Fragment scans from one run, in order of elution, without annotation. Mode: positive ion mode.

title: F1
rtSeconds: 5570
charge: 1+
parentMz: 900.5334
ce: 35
masses: [320.3876, 381.0748, 496.4545, 502.4083, 636.5885, 720.3996, 739.5593, 766.6357, 837.8951, 851.0392]
heights: [417, 635, 566, 481, 697, 474, 658, 524, 589, 1000]

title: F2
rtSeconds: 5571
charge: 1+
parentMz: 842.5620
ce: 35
masses: [375.4401, 491.3746, 568.2239, 581.3806, 584.9060, 613.5324, 614.5278, 678.6259, 783.6164, 824.7255]
heights: [72, 81, 63, 108, 98, 282, 1000, 70, 78, 67]

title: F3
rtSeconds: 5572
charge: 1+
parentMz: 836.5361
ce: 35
masses: [313.3268, 335.3224, 541.3013, 563.4357, 573.5806, 591.2610, 783.3627, 801.2841, 818.6055, 819.3271]
heights: [665, 359, 371, 300, 818, 891, 198, 429, 213, 1000]

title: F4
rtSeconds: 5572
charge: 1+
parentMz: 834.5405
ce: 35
masses: [313.3416, 335.2751, 539.1596, 561.2695, 573.4111, 591.3034, 781.4302, 799.4098, 816.5391, 817.2708]
heights: [582, 297, 341, 284, 731, 763, 170, 475, 108, 1000]

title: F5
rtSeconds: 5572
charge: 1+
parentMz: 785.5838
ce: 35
masses: [387.2271, 388.3623, 547.2893, 643.2088, 644.5242, 767.4822]
heights: [108, 93, 42, 63, 1000, 45]

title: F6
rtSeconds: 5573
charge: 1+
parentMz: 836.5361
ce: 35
masses: [313.3455, 314.2080, 337.2947, 541.2900, 574.6523, 575.5963, 592.0390, 593.3656, 803.4711, 821.3641]
heights: [621, 177, 279, 484, 156, 573, 288, 532, 259, 1000]

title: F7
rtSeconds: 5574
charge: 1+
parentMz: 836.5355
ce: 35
masses: [313.3906, 335.3370, 541.2932, 563.3232, 573.4681, 591.3008, 783.4239, 801.3989, 817.8727, 819.3092]
heights: [450, 396, 301, 300, 731, 717, 127, 427, 96, 1000]

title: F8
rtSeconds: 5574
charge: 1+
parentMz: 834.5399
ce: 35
masses: [313.3050, 335.3669, 539.2960, 561.1543, 573.5236, 591.2881, 781.4238, 799.4854, 816.7382, 817.3498]
heights: [624, 430, 496, 401, 1000, 670, 312, 461, 159, 820]

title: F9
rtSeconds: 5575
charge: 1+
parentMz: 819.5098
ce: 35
masses: [261.1000, 313.2654, 335.3399, 541.1830, 563.3101, 573.5114, 591.3090, 765.5056, 783.3117, 801.4056]
heights: [100, 337, 208, 225, 136, 363, 1000, 121, 202, 351]

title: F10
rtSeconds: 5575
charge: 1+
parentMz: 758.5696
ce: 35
masses: [240.0193, 433.2814, 461.3237, 496.3398, 497.3260, 502.3089, 535.4835, 739.9410, 740.7108, 741.3602]
heights: [922, 483, 585, 847, 661, 969, 637, 935, 1000, 621]

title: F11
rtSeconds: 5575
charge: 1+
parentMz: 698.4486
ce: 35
masses: [501.5057, 597.6196, 599.4827, 600.6364, 603.7047, 621.0276, 645.4599, 679.4396, 680.2949, 681.4048]
heights: [1000, 165, 758, 504, 110, 116, 365, 133, 224, 123]

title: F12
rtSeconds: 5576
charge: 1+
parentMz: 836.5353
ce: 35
masses: [313.2422, 335.3824, 541.2717, 563.1745, 573.4365, 591.2646, 783.4576, 801.5772, 818.5740, 819.3919]
heights: [695, 407, 330, 467, 993, 715, 169, 352, 267, 1000]

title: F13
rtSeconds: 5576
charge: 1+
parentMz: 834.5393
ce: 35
masses: [313.3472, 335.3238, 539.3537, 561.3390, 573.5395, 591.3664, 781.5593, 799.2640, 816.8181, 817.4459]
heights: [474, 438, 380, 355, 1000, 850, 180, 506, 378, 789]

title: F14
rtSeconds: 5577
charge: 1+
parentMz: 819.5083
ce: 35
masses: [313.3474, 541.1996, 563.4615, 573.6091, 591.3385, 593.2990, 747.2512, 765.5468, 783.3114, 801.5067]
heights: [235, 164, 219, 214, 1000, 54, 91, 87, 58, 391]

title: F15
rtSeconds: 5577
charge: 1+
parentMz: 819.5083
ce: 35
masses: [313.3405, 335.3159, 541.2885, 542.3443, 574.5332, 591.2437, 592.4639, 748.5015, 761.3870, 802.5269]
heights: [161, 218, 138, 243, 261, 300, 921, 219, 1000, 449]

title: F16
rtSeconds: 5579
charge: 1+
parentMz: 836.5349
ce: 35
masses: [313.3542, 314.3761, 335.3050, 541.2439, 542.2068, 573.5042, 574.4268, 592.0261, 802.4462, 820.1808]
heights: [283, 341, 207, 168, 197, 174, 631, 742, 338, 1000]

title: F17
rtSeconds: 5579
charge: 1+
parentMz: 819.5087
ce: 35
masses: [313.2660, 335.3019, 541.3029, 563.2305, 573.5885, 590.7088, 591.4458, 747.4442, 765.4032, 801.4192]
heights: [335, 173, 218, 143, 228, 110, 1000, 111, 121, 615]

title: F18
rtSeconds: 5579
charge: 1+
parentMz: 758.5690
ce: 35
masses: [281.0699, 495.8578, 502.3602, 519.3857, 529.5017, 573.8106, 593.2881, 596.4326, 698.2925, 705.1832]
heights: [423, 1000, 733, 371, 376, 407, 487, 477, 909, 430]

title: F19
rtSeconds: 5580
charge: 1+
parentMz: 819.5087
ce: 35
masses: [262.1619, 313.2571, 314.2757, 542.4022, 563.5627, 574.0152, 574.7086, 592.2414, 761.3098, 802.4089]
heights: [141, 213, 135, 151, 137, 141, 176, 1000, 830, 577]

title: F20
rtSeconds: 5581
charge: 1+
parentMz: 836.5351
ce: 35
masses: [314.3374, 335.2246, 336.2436, 541.4131, 573.9129, 574.5522, 591.5207, 592.3856, 802.0745, 820.0956]
heights: [214, 212, 185, 155, 291, 592, 279, 519, 388, 1000]

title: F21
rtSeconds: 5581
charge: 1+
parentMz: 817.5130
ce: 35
masses: [313.3777, 335.3866, 539.3118, 573.4114, 591.3461, 627.5274, 681.1744, 745.2654, 781.3892, 799.5370]
heights: [268, 149, 247, 267, 1000, 87, 67, 90, 73, 528]

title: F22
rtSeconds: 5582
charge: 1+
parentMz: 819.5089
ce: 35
masses: [314.2924, 563.1595, 564.3413, 574.4003, 591.3432, 592.3504, 748.3875, 761.3577, 784.4113, 802.5130]
heights: [165, 195, 175, 292, 206, 1000, 263, 921, 240, 797]

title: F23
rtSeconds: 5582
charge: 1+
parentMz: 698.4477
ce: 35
masses: [497.0358, 501.4301, 517.1941, 566.5425, 599.5100, 600.5319, 638.2646, 645.5135, 662.6896, 679.9505]
heights: [91, 1000, 113, 99, 421, 704, 106, 433, 107, 157]

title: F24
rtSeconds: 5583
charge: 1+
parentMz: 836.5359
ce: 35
masses: [313.2488, 314.3700, 335.1941, 542.3531, 564.3976, 574.5696, 592.4454, 802.4713, 819.7405, 820.4179]
heights: [406, 248, 228, 283, 267, 717, 736, 399, 235, 1000]

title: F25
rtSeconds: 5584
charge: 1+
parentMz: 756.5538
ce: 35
masses: [476.4639, 478.4770, 513.4518, 522.4808, 527.5834, 531.3853, 559.3010, 603.5496, 644.5704, 703.5254]
heights: [670, 693, 510, 900, 472, 1000, 964, 650, 916, 662]

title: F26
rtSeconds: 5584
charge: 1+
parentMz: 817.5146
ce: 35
masses: [243.1583, 261.2784, 335.2894, 539.2999, 561.2729, 573.4040, 589.6171, 591.3077, 781.2509, 799.3852]
heights: [72, 93, 141, 201, 205, 167, 77, 1000, 66, 432]

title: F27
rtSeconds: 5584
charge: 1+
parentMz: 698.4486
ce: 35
masses: [269.1644, 301.9850, 501.4555, 599.6285, 600.6542, 609.5358, 645.4533, 662.7103, 679.7243, 680.5123]
heights: [85, 91, 1000, 387, 466, 105, 144, 101, 121, 199]

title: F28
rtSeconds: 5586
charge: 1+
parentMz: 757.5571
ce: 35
masses: [287.1754, 497.2209, 517.3573, 545.0395, 593.1367, 684.4370, 696.3355, 697.2899, 725.4894, 739.3140]
heights: [508, 1000, 516, 528, 771, 673, 518, 626, 495, 669]

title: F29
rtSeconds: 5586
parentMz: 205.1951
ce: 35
masses: [80.9694, 95.0071, 107.0150, 109.0136, 120.9839, 123.1281, 135.0810, 149.0854, 163.0970, 177.1654]
heights: [43, 297, 106, 391, 361, 191, 470, 1000, 207, 55]

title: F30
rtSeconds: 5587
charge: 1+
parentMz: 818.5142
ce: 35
masses: [313.3457, 539.3951, 562.3594, 574.5430, 579.6937, 591.2191, 592.3237, 648.2130, 746.5449, 800.3560]
heights: [194, 263, 163, 244, 325, 168, 1000, 266, 173, 343]

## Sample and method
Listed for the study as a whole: Petroselinum crispum, blank sample
MS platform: LTQ-FT (Thermo Fisher Scientific)
Sample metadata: organism: Petroselinum crispum; cultivar: Paramount; tissue: shoot; treatment: greenhouse grown, 34S labeled
Dataset: LC-MS analysis of parsley
